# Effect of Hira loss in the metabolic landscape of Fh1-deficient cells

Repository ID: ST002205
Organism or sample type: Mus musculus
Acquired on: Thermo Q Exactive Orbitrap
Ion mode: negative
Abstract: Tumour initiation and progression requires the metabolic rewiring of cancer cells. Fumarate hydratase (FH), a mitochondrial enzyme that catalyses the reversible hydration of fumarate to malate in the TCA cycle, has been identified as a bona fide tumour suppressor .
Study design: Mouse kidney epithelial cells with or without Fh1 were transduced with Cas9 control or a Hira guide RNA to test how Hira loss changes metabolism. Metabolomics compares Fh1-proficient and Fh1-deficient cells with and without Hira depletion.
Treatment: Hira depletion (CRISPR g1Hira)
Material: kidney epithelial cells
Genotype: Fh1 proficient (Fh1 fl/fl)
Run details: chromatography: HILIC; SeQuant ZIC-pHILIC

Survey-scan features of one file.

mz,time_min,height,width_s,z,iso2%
782.658,16.98,7.9e5,8,-,-
344.863,16.98,7.3e5,10,-,-
676.694,16.98,6.1e5,8,-,-
548.748,16.98,5.6e5,8,-,-
596.746,16.98,3.4e5,10,-,-
309.874,16.98,3.0e5,8,-,-
518.799,16.98,3.0e5,10,-,-
306.868,16.98,2.8e5,10,-,-
486.799,16.98,2.5e5,7,-,-
798.631,16.98,2.4e5,7,-,-
360.837,16.98,2.4e5,7,-,-
269.881,16.98,2.3e5,8,-,-
510.791,16.98,2.2e5,9,-,-
586.703,16.98,2.1e5,5,-,-
289.900,16.98,1.9e5,7,-,-
608.737,16.98,1.7e5,5,-,-
550.746,16.98,1.5e5,7,-,-
194.908,16.99,1.0e6,12,-,-
570.729,16.99,8.7e5,9,-,-
426.809,16.99,8.5e5,9,-,-
384.817,16.99,6.3e5,8,-,-
398.793,16.99,5.5e5,9,-,-
504.758,16.99,5.4e5,8,-,-
404.827,16.99,5.3e5,10,-,-
379.835,16.99,5.2e5,8,1,-
282.888,16.99,4.0e5,9,-,-
238.898,16.99,3.7e5,10,-,-
141.974,16.99,3.7e5,14,-,-
358.800,16.99,3.4e5,9,-,-
466.763,16.99,2.9e5,8,-,-
442.783,16.99,2.7e5,7,-,-
572.728,16.99,2.4e5,6,-,-
412.833,16.99,2.2e5,6,-,-
488.809,16.99,2.1e5,7,-,-
501.774,16.99,1.7e5,7,-,-
506.755,16.99,1.7e5,6,-,-
244.932,16.99,1.7e5,8,-,-
632.729,16.99,1.6e5,5,-,-
196.906,16.99,1.5e5,12,-,-
177.932,16.99,1.3e5,10,-,-
320.844,17.01,8.2e5,10,-,-
97.984,17.01,5.4e5,15,-,-
278.852,17.01,4.9e5,10,-,-
74.968,17.01,3.5e5,12,-,-
238.860,17.01,3.4e5,10,-,-
100.989,17.01,3.2e5,10,-,-
280.883,17.01,2.9e5,12,-,-
119.002,17.01,2.4e5,12,-,-
158.950,17.01,2.1e5,8,-,-
322.842,17.01,1.7e5,8,-,-
222.903,17.01,1.5e5,6,-,-
480.739,17.01,1.2e5,8,-,-
391.819,17.01,1.2e5,7,-,-
402.822,17.01,1.1e5,10,-,-
312.012,17.01,1.0e5,6,-,-
216.916,17.03,3.8e5,13,-,-
200.904,17.03,2.6e5,12,-,-
222.892,17.03,2.0e5,10,-,-
260.906,17.03,1.5e5,8,-,-
161.953,17.03,1.4e5,9,-,-
172.926,17.03,1.4e5,7,-,-
256.864,17.03,1.4e5,10,-,-
341.842,17.03,1.3e5,3,-,-
184.936,17.03,1.2e5,7,-,-
216.932,17.03,9.8e4,7,-,-
134.973,17.03,9.7e4,8,-,-
174.918,17.05,3.1e5,15,-,-
156.914,17.05,1.7e5,10,-,-
420.801,17.05,1.6e5,9,-,-
360.798,17.05,1.4e5,6,-,-
134.926,17.05,1.4e5,12,-,-
336.819,17.05,1.2e5,6,-,-
183.966,17.05,1.1e5,10,-,-
240.890,17.07,3.1e5,14,-,-
206.047,17.07,2.5e5,19,-,-
93.035,17.09,9.9e5,56,-,-
136.962,17.09,1.3e5,22,-,-
250.037,17.11,1.1e5,25,-,-
125.901,17.13,1.0e5,17,-,-
94.993,17.15,3.1e5,9,-,-
78.959,17.15,2.5e5,12,-,-
169.850,17.19,1.8e5,162,-,-
167.852,17.19,1.3e5,160,-,-
134.047,17.23,1.2e5,103,-,-
101.981,17.23,1.0e5,38,-,-
129.033,17.25,1.1e5,20,-,-
139.007,17.29,3.5e5,14,-,-
80.917,17.29,2.1e5,12,-,-
73.029,17.31,3.7e5,38,-,-
78.959,17.31,2.8e5,20,-,-
76.970,17.35,2.9e5,31,-,-
87.045,17.43,8.8e5,132,-,-
80.965,17.43,2.3e5,58,-,-
93.035,17.45,9.5e5,6,-,-
124.041,17.50,4.1e5,48,-,-
194.906,17.52,8.1e5,142,-,-
146.966,17.52,3.3e5,75,-,-
154.948,17.56,2.7e5,28,-,-
93.035,17.58,1.0e6,7,-,-
129.092,17.62,8.3e5,59,-,-
139.007,17.64,5.3e5,21,-,-
78.919,17.64,2.5e5,67,-,-
78.959,17.68,2.8e5,9,-,-
264.909,17.74,1.3e5,70,-,-
139.007,17.76,6.0e5,8,-,-
76.970,17.76,2.8e5,32,-,-
142.917,17.84,1.3e5,58,-,-
139.007,17.86,6.3e5,9,-,-
154.948,17.86,3.7e5,30,-,-
94.993,17.88,5.8e5,49,-,-
124.041,17.88,4.0e5,46,-,-
78.959,17.88,2.7e5,12,-,-
116.929,17.92,5.7e5,56,-,-
73.029,17.92,3.5e5,7,-,-
80.917,17.94,2.6e5,56,-,-
78.959,18.02,2.3e5,8,-,-
103.999,18.06,1.9e5,159,-,-
139.007,18.08,7.1e5,13,-,-
195.906,18.08,1.4e5,141,-,-
93.035,18.10,9.8e5,26,-,-
118.051,18.14,3.3e5,63,-,-
76.970,18.14,2.5e5,11,-,-
78.959,18.16,2.4e5,8,-,-
195.051,18.19,1.2e5,148,-,-
173.958,18.21,2.6e5,111,1,-
139.007,18.23,7.9e5,6,-,-
154.948,18.23,4.4e5,17,-,-
138.020,18.25,6.6e5,81,-,-
93.035,18.27,9.6e5,9,-,-
78.959,18.31,2.4e5,6,-,-
181.072,18.31,1.2e5,85,-,-
93.035,18.35,9.0e5,12,-,-
94.993,18.35,6.9e5,17,-,-
80.965,18.35,2.6e5,135,-,-
156.909,18.35,1.3e5,26,-,-
100.986,18.39,7.3e5,8,-,-
381.204,18.39,1.9e5,95,-,-
145.062,18.39,1.2e5,65,-,-
170.997,18.41,9.8e5,160,-,-
232.925,18.41,2.1e5,90,-,-
94.993,18.43,6.8e5,12,-,-
118.051,18.43,4.4e5,93,-,-
154.948,18.43,4.4e5,43,-,-
444.200,18.45,1.7e5,117,-,-
174.955,18.47,1.7e5,105,-,-
124.041,18.57,3.9e5,13,-,-
76.970,18.57,2.6e5,23,-,-
94.993,18.65,7.4e5,7,-,-
87.009,18.65,3.1e5,124,-,-
139.007,18.69,7.9e5,26,-,-
124.041,18.69,4.0e5,6,-,-
73.029,18.69,3.7e5,46,-,-
78.959,18.69,2.4e5,9,-,-
93.035,18.71,9.5e5,17,-,-
124.041,18.77,4.2e5,19,-,-
78.959,18.79,2.2e5,7,-,-
93.035,18.81,9.2e5,6,-,-
94.993,18.81,7.1e5,7,-,-
165.020,18.87,4.2e5,169,-,-
80.917,18.89,2.4e5,11,-,-
174.947,18.89,1.6e5,175,-,-
78.959,18.91,2.2e5,6,-,-
93.035,18.93,9.3e5,11,-,-
140.920,18.93,1.3e5,57,-,-
235.954,18.95,1.9e5,61,-,-
94.993,18.96,8.0e5,9,-,-
78.959,18.98,2.2e5,12,-,-
139.007,19.00,9.6e5,21,-,-
133.053,19.02,1.2e5,112,-,-
252.885,19.02,9.8e4,60,-,-
111.009,19.04,3.1e5,85,-,-
85.029,19.04,2.8e5,53,-,-
93.035,19.10,9.4e5,13,-,-
116.929,19.10,6.0e5,75,-,-
147.030,19.10,4.7e5,108,1,-
139.007,19.18,9.6e5,18,-,-
80.917,19.22,2.5e5,54,-,-
94.993,19.24,8.5e5,17,-,-
78.959,19.24,2.1e5,14,-,-
93.035,19.28,9.7e5,9,-,-
73.029,19.28,3.6e5,35,-,-
308.058,19.28,1.1e5,209,-,-
87.009,19.30,3.1e5,31,-,-
133.014,19.34,2.7e5,143,-,-
145.014,19.34,1.0e5,89,-,-
124.041,19.36,4.3e5,13,-,-
91.040,19.38,4.3e5,168,1,-
116.929,19.40,5.7e5,15,-,-
189.041,19.42,1.1e5,92,-,-
94.993,19.44,9.5e5,15,-,-
87.045,19.44,8.9e5,31,-,-
156.949,19.44,1.1e5,174,-,-
124.041,19.46,4.6e5,11,-,-
192.023,19.48,3.4e5,76,-,-
306.077,19.54,3.1e5,104,-,-
93.035,19.59,9.5e5,15,-,-
78.959,19.59,1.9e5,6,-,-
138.020,19.61,6.6e5,73,-,-
87.009,19.65,3.0e5,9,-,-
90.971,19.67,2.3e5,222,-,-
